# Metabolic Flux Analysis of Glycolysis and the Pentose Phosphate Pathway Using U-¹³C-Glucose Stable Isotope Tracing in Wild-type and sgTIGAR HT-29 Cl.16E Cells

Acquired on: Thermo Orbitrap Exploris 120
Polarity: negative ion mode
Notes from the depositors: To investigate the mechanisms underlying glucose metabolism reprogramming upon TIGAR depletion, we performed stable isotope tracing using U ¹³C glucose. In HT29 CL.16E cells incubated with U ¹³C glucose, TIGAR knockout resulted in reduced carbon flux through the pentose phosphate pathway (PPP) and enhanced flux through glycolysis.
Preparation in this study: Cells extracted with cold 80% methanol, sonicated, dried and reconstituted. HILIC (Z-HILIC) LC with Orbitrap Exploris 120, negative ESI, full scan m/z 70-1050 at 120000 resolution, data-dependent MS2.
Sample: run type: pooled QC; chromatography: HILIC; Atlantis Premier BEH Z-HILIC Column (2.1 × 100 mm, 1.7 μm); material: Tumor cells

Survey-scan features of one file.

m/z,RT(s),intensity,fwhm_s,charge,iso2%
119.0170,449,1.0e5,12,-,-
104.0128,449,5.4e4,13,-,-
101.0608,449,1.3e5,55,-,-
94.9806,449,9.4e4,2,-,-
108.0315,449,3.1e4,4,1,-
89.0244,449,2.8e5,10,-,-
131.0826,449,2.4e5,3,-,-
73.0295,449,1.8e5,13,-,-
92.0254,449,1.1e5,5,-,-
72.9931,449,8.3e4,4,-,-
118.0512,449,4.2e4,5,-,-
109.0408,449,2.5e4,11,-,-
88.0404,450,2.9e5,7,-,-
96.0203,450,1.4e5,2,-,-
83.0251,450,1.1e5,6,-,-
98.9490,450,8.7e4,5,-,-
98.0248,450,5.2e4,2,-,-
74.0248,450,1.2e5,7,-,-
136.0265,450,4.8e4,16,1,-
112.0153,451,5.5e4,9,1,-
112.9993,451,3.9e4,6,-,-
88.9880,451,3.7e4,21,-,-
134.8947,451,2.3e5,12,-,-
80.0016,451,1.3e5,2,-,-
116.0717,451,1.2e5,12,1,-
143.1078,451,6.0e4,6,-,-
88.0404,452,2.7e5,2,-,-
135.0424,452,1.2e5,4,-,-
112.9225,452,5.4e4,3,1,-
79.0176,452,3.6e4,4,-,-
108.0315,452,3.5e4,3,-,-
126.0309,452,5.6e4,3,-,-
71.0139,452,5.5e4,7,-,-
100.9336,452,2.2e4,10,-,-
93.0094,453,1.3e5,7,1,-
118.0159,453,8.1e4,7,-,-
90.0097,453,6.5e4,15,-,-
98.0248,453,5.1e4,3,-,-
92.0128,453,3.8e4,16,1,20
106.0285,453,2.6e4,41,-,-
